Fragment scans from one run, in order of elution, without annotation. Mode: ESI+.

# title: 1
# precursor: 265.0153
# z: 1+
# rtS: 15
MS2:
218.9838,1000
122.0713,227
200.9729,134
219.9847,131
190.9887,91
241.9995,71
82.9450,66
112.8957,65
144.0478,53
80.9480,43
158.9966,22
162.9933,20
98.9753,19
201.9739,17

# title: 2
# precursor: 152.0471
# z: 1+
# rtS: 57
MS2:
152.0472,1000
111.9683,494
59.0734,328
129.9788,216
107.9598,207
70.9421,206
128.0192,184
58.0655,171
84.9598,137
100.0243,87
88.9524,69
113.9639,65
123.9648,65
129.0202,60

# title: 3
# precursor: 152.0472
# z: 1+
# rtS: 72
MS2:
152.0473,1000
111.9683,491
59.0734,339
129.9790,236
70.9421,233
107.9599,225
128.0191,194
58.0656,175
84.9598,120
88.9525,98
100.0244,97
88.0043,90
113.9639,68
129.0202,59

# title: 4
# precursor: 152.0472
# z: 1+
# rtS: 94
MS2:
152.0473,1000
111.9683,493
59.0734,287
129.9790,260
107.9599,241
58.0656,223
70.9421,212
128.0193,203
84.9599,117
100.0243,98
88.9524,92
113.9636,82
123.9642,63
105.0031,48

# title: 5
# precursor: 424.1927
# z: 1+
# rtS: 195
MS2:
180.1020,1000
303.1703,324
289.1795,189
124.0757,134
359.1299,44
360.9646,39
89.0599,38
271.1698,32
304.1741,31
254.0706,31
133.0858,29
255.9894,27
249.1480,25
181.1068,24

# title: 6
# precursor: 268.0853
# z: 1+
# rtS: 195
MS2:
245.0694,1000
263.0803,470
227.0594,443
172.9783,119
244.8851,110
245.0454,71
171.0336,54
186.1131,46
216.8919,43
101.0601,41
131.9514,39
219.0993,37
171.7972,30

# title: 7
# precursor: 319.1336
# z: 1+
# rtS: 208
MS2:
319.1335,1000
148.0758,222
194.0813,187
166.0865,171
273.1593,106
272.8544,99

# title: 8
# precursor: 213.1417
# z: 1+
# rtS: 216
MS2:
213.1419,1000
145.0428,317
129.0478,183
195.1312,182
197.1105,96
149.9405,72
131.0272,54
179.1000,54
131.9299,28
147.0219,18
196.1335,15
180.0672,11
195.0944,10
113.0165,10

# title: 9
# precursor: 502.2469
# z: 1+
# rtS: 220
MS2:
385.2374,1000
403.2477,835
367.2272,604
349.2172,319
386.2388,128
331.2065,69
404.2495,66
140.0678,54
368.2310,43
345.1423,41
259.1317,40
321.2191,36
89.0599,35
253.9983,34

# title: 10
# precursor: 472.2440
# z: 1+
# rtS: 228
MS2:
180.1019,1000
347.1600,336
303.1695,297
346.1498,89
124.0758,52
168.0654,49
181.1048,43
472.2423,39
345.1445,36
304.1736,21
348.1641,19
86.0966,11
303.1146,11
394.4506,10

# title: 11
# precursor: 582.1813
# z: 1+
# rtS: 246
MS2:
443.1875,1000
425.1770,169
461.2003,168
541.1566,167
177.0551,132
444.1900,115
523.1440,103
306.7360,93
375.2737,93
407.1723,85
53.9984,54

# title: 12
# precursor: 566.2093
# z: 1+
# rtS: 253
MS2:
445.2261,1000
427.2155,616
525.1823,469
543.1936,444
446.2296,134
409.2054,116
428.2170,84
544.1991,64
526.1853,56
463.2357,53
427.1564,17
410.2107,15
468.2445,15
346.9062,10

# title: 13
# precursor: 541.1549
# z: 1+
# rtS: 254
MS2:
443.1878,1000
425.1769,303
423.1616,155
444.1911,112
407.1653,59
461.1978,51
442.1821,51
426.1815,42
421.1460,36
405.1510,24
206.0807,23
460.1934,22
180.1017,21
541.1544,18

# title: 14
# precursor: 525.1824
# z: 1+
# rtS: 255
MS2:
445.2261,1000
427.2160,851
525.1826,323
409.2055,165
446.2305,145
428.2196,120
134.0451,37
140.9563,34
427.2722,30
157.1481,26
264.8161,25
95.0236,24
89.0599,24

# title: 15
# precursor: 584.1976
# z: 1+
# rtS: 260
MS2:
409.1827,1000
427.1932,550
525.1605,221
407.1672,211
445.2039,154
410.1860,148
543.1711,105
428.1965,77
507.1496,70
389.1562,57
405.1513,42
408.1719,39
526.1641,31
425.1762,31

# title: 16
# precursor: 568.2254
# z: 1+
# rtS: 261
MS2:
527.1983,1000
411.2207,770
429.2315,531
447.2420,469
393.2106,324
545.2083,242
528.2026,127
487.3037,125
509.1897,122
412.2247,92
491.1764,91
465.2495,82
469.2937,79
488.3060,79

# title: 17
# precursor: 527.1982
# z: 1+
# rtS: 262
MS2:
411.2206,1000
429.2313,820
447.2422,611
527.1988,609
393.2106,369
509.1909,110
448.2447,88
500.7593,66
430.2340,65
395.1275,59
158.8597,56
170.9263,56
104.0673,49

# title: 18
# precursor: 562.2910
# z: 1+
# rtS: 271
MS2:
429.3002,1000
75.0266,546
482.3467,436
428.2987,434
337.2522,214
92.0529,158
411.2884,137
430.3047,102
446.3080,99
174.0948,98
209.1331,85
365.2839,77
213.1635,77
319.2422,76

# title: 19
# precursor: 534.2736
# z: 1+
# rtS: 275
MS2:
465.2524,1000
447.2420,735
511.2585,585
429.2319,344
493.2446,158
411.2199,136
483.2651,128
466.2556,127
140.0682,116
448.2455,114
512.2584,44
494.2472,41
430.2342,38
393.2101,32

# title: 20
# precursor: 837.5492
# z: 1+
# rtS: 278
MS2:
429.2613,1000
431.2761,538
430.2648,231
447.2719,46
432.2800,44

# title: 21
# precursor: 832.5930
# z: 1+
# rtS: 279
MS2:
353.2471,1000
389.2673,640
371.2587,441
354.2510,296
355.2632,250
335.2364,208
390.2720,205
407.2799,125
373.2751,123
271.1686,87
372.2606,73
425.3040,73
402.6592,63
245.1533,62

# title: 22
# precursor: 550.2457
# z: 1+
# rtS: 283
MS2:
445.2035,1000
509.2195,794
427.1931,413
140.0682,219
409.1828,175
463.2130,144
446.2056,119
510.2226,106
407.1689,83
481.2255,70
159.1171,64
527.2310,60
355.2631,47
428.1952,47

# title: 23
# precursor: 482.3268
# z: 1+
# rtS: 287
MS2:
75.0265,1000
335.1888,232
92.0529,226
428.2970,205
446.3066,181
336.1917,133
337.2526,98
319.2433,41
174.0944,40
318.1801,36
159.1175,32
213.1640,31
177.1269,30
95.0857,27

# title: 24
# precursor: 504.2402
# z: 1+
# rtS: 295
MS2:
427.1933,1000
445.2039,517
409.1833,337
407.1670,258
428.1968,163
463.2152,139
425.1776,87
446.2088,69
443.1879,50
410.1861,49
405.1484,44
408.1722,36
393.1514,31
361.1615,28

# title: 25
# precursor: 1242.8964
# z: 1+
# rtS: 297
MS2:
355.2632,1000
373.2740,975
426.3217,245
374.2771,95
356.2662,78
337.2523,72
391.2852,53
319.2422,39
245.1524,33
213.1629,31
247.1688,27
261.1846,24
159.1156,23
145.1008,18

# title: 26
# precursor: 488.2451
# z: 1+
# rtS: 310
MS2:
447.2191,1000
429.2085,676
411.1983,372
448.2216,151
430.2122,81
409.1834,80
428.2031,72
81.0702,58
412.2014,57
465.2285,28
162.1127,27
395.1664,23
407.1697,23
488.2434,20

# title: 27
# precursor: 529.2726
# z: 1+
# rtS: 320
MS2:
429.2086,1000
411.1982,615
447.2188,275
470.2346,154
430.2116,135
465.2309,98
409.1817,72
412.2027,70
446.2120,39
448.2211,32
428.2094,31
452.2216,31
309.1305,30
407.1671,29

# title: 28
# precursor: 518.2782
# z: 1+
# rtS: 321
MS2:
431.2470,1000
413.2362,636
449.2573,311
495.2624,141
432.2505,118
467.2662,88
395.2273,81
477.2504,77
414.2393,66
450.2570,39
454.2605,16
140.0683,13
93.0704,12
81.0700,12

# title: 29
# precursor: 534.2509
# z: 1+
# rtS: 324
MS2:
411.1985,1000
429.2076,878
447.2157,278
412.2022,188
409.1822,83
493.2267,82
475.2128,51
430.2096,47
461.0969,43
207.7796,39
140.0679,37
330.9689,37
392.7259,36

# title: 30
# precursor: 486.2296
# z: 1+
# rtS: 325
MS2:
445.2034,1000
463.2149,213
446.2072,170
355.1712,90
427.1922,89
371.1667,54
387.1618,50
409.1837,47
468.2193,47
486.2293,35
285.0745,33
385.1460,28
464.2161,28
359.1295,28

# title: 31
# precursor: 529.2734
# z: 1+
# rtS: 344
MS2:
411.1981,1000
429.2086,815
447.2192,275
409.1823,135
412.2014,114
430.2116,110
427.1928,108
465.2300,105
452.2256,34
448.2238,32
410.1908,27
255.2098,26
428.2010,26
407.1655,21

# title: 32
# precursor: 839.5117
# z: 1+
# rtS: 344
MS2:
411.1982,1000
429.2087,817
409.1821,165
427.1929,149
412.2018,127
430.2121,102
447.2188,76
428.2045,43
410.1938,42
357.2795,28
452.2252,27
407.1652,23
441.1731,23
425.1773,23

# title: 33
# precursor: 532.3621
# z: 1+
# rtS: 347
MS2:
140.0679,1000
429.1945,123
399.3249,101
309.0814,54
266.7874,51
132.8269,50
342.2398,50
93.8564,49
237.0034,49
345.9314,48
110.8929,48
221.0576,43
56.0161,38

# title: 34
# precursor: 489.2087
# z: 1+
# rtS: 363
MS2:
407.1552,1000
389.1437,438
425.1657,417
443.1746,213
325.1830,188
387.1287,140
214.9310,78
371.1344,76
142.9794,67
311.1649,67
420.1782,57
448.1838,54
113.9636,53
419.1783,48

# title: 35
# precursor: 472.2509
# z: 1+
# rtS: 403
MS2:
431.2260,1000
449.2349,940
413.2143,486
467.2476,279
432.2283,83
411.2000,72
450.2395,66
430.2263,61
175.0959,48
281.1229,46
402.2182,40
57.0703,40
249.9066,39
102.1079,35

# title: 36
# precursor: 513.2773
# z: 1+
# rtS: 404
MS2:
431.2245,1000
449.2343,742
413.2103,305
432.2293,185
467.2475,166
89.0598,67
450.2393,62
411.1987,58
472.2531,50
133.0861,50
474.5175,42

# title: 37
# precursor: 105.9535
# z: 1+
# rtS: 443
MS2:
64.9277,1000
64.0162,291
95.0490,54
64.9548,38
60.0448,37
88.0756,33
103.0536,26
65.0263,26

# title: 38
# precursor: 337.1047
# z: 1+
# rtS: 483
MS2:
337.1046,1000
184.8889,230
80.9480,126
270.0567,70
149.0710,69
82.9452,63
164.8348,62
280.8871,57
107.8627,52
97.9634,51

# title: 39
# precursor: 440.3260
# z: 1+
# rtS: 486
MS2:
440.3261,1000
158.0339,169
305.2808,85
160.0496,17
199.0731,15
90.9768,14
159.0370,8
306.2833,8

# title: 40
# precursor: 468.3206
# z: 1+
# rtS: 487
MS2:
468.3210,1000
319.2603,171
172.0495,81
213.0888,41
173.0574,25
320.2627,17
187.0365,11
89.0597,7

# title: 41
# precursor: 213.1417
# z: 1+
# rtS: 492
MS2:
149.9404,1000
213.1420,632
131.9298,432
145.0427,199
129.0482,137
148.9432,133
90.9033,92
195.1311,84
167.9508,74
172.9558,71
88.0756,64
130.9326,44
112.0869,32
197.1102,32

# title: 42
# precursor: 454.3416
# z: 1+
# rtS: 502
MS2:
454.3418,1000
172.0496,134
305.2807,89
213.0895,23
306.2845,13
90.9766,11
80.9481,6
57.0703,6

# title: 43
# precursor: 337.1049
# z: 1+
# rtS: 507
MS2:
337.1043,1000
184.8885,411
80.9481,237
82.9452,120
90.9766,118
229.0826,65
158.9635,60
109.1015,60
200.8636,57
140.0680,52
147.9289,50

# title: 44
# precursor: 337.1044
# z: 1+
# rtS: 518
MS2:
337.1036,1000
184.8891,841
82.9450,252
80.9482,227
90.9769,130
269.8678,85
71.0860,72
78.0857,61
188.8804,60
309.9522,59
200.8636,56

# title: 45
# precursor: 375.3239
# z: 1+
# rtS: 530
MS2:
375.3236,1000
90.9766,479
80.9480,260
95.0855,62
84.0795,58

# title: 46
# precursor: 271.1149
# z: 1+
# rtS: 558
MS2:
271.1151,1000
135.0027,505
184.8889,260
162.9977,102
230.1406,60
124.0867,32

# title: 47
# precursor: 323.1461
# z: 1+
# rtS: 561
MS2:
323.1456,1000
129.9877,122
62.9823,45
64.9776,42
251.1257,42
312.2169,41
172.0965,41
118.9718,41
238.0405,41
80.9480,38
242.2072,35
144.9501,33
59.0395,30

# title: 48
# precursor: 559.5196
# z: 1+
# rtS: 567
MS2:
559.5175,1000
226.9519,116
90.9769,109
291.2514,61
78.9216,46

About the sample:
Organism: Mus musculus
Mass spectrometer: Q Exactive
Preparation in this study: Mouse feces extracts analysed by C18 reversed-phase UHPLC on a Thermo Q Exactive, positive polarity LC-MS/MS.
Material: feces
Medium: high-fat diet
Genotype: wild type
Title: SEED - Fpr1
Accession: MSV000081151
